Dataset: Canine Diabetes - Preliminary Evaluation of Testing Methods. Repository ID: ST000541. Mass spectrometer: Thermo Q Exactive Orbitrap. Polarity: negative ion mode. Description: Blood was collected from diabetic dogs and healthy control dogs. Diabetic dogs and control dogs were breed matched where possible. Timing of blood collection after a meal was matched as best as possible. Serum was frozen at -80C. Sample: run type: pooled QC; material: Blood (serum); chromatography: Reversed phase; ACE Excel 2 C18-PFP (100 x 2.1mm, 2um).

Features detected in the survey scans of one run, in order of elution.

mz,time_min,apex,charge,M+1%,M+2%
218.0491,6.92,1.6e5,-,-,-
237.0533,6.92,1.6e5,1,11,31
175.0975,6.93,2.2e5,1,8,-
218.9967,6.93,1.4e5,-,-,-
176.0387,6.94,1.9e5,1,14,7
111.0199,6.95,1.9e5,-,-,-
211.0587,6.96,9.6e4,-,-,-
229.1192,6.96,3.7e5,1,11,-
173.0819,6.97,2.0e5,1,10,-
309.1092,6.97,1.5e5,1,16,-
92.0066,6.97,1.9e5,-,-,-
298.0001,6.98,2.3e5,1,10,-
259.1297,6.98,1.2e5,-,-,-
150.0553,6.98,1.0e5,-,-,-
341.9897,6.98,1.0e5,-,-,-
178.9772,6.98,9.6e4,-,-,-
92.0250,6.99,1.9e5,-,-,-
92.0066,6.99,1.8e5,-,-,-
356.0987,7.00,2.6e5,1,15,-
156.0667,7.00,1.6e5,-,-,-
229.1555,7.01,1.5e5,1,14,-
161.0820,7.03,1.4e5,-,-,-
109.0289,7.03,1.8e5,1,6,-
255.0444,7.04,3.3e5,1,10,4
218.9966,7.04,1.4e5,1,10,-
167.0325,7.04,5.4e5,1,5,-
229.0028,7.04,2.7e5,-,-,-
213.0380,7.04,3.0e5,-,-,-
92.0066,7.04,2.0e5,-,-,-
235.0199,7.04,1.4e5,-,-,-
98.0245,7.06,2.0e5,-,-,-
269.0642,7.07,4.2e5,1,12,-
237.0532,7.07,1.7e5,1,11,27
331.0345,7.07,1.2e5,1,10,-
226.0696,7.10,1.7e5,-,-,-
161.0819,7.11,1.9e5,1,10,-
227.1037,7.11,1.4e5,1,12,-
92.0250,7.12,1.7e5,-,-,-
292.0861,7.12,1.6e5,1,16,-
107.0249,7.13,1.6e5,-,-,-
125.0357,7.13,2.2e5,-,-,-
269.0642,7.14,6.7e5,1,11,4
237.0533,7.14,2.8e5,1,12,35
331.0346,7.14,1.9e5,1,16,-
259.0352,7.14,1.4e5,-,-,-
337.0518,7.14,1.1e5,-,-,-
126.0561,7.14,1.3e5,-,-,-
141.0306,7.14,2.9e5,-,-,-
219.0512,7.15,9.8e4,-,-,-
259.1298,7.16,1.4e5,1,15,-
92.0250,7.16,1.7e5,-,-,-
175.0975,7.17,1.7e5,1,8,-
253.1192,7.18,1.7e5,1,12,-
229.1556,7.20,1.0e5,-,-,-
274.0026,7.22,3.2e5,1,12,4
263.0397,7.22,1.1e5,-,-,-
285.0475,7.23,1.5e5,1,10,-
151.0513,7.23,2.1e5,1,5,-
219.0873,7.23,1.7e5,-,-,-
233.0124,7.23,1.4e5,-,-,-
157.0506,7.23,4.6e5,1,7,-
96.9693,7.24,4.3e5,-,-,-
261.0072,7.24,9.8e4,-,-,-
144.0666,7.26,1.5e5,1,8,-
247.1185,7.26,1.8e5,-,-,-
190.0543,7.27,6.8e5,1,10,4
227.9972,7.27,2.3e5,1,11,6
260.0232,7.29,6.6e5,1,10,4
304.9140,7.29,1.2e5,-,-,-
257.0603,7.29,9.9e4,1,13,-
92.0250,7.30,1.5e5,-,-,-
134.8654,7.31,6.0e5,-,-,-
123.9021,7.31,1.5e5,-,-,-
247.1185,7.31,1.2e5,-,-,-
127.0401,7.31,5.2e5,1,5,-
125.0609,7.32,2.9e5,1,8,-
99.0449,7.32,2.1e5,-,-,-
143.0350,7.32,1.3e5,-,-,-
136.8629,7.33,2.2e5,-,-,-
132.8679,7.33,6.3e5,-,-,-
281.1118,7.34,1.0e5,1,13,-
216.9811,7.34,3.5e5,1,7,-
143.0713,7.35,1.6e5,1,9,-
116.0353,7.35,1.3e5,-,-,-
187.0611,7.36,4.1e5,1,8,-
158.9786,7.36,1.6e5,-,-,-
257.1008,7.36,1.1e5,-,-,-
247.0447,7.36,4.4e5,1,8,-
122.0361,7.36,2.0e5,-,-,-
276.9557,7.36,1.7e5,-,-,-
278.9535,7.36,1.3e5,-,-,-
79.9564,7.36,1.2e5,-,-,-
353.0560,7.37,2.6e5,1,17,-
109.0406,7.37,2.1e5,-,-,-
225.0629,7.37,1.8e5,-,-,-
375.0378,7.37,1.7e5,1,16,-
92.0066,7.37,2.0e5,-,-,-
93.0337,7.37,4.3e5,1,7,-
284.9685,7.37,1.8e5,1,11,-
79.9565,7.37,1.4e5,-,-,-
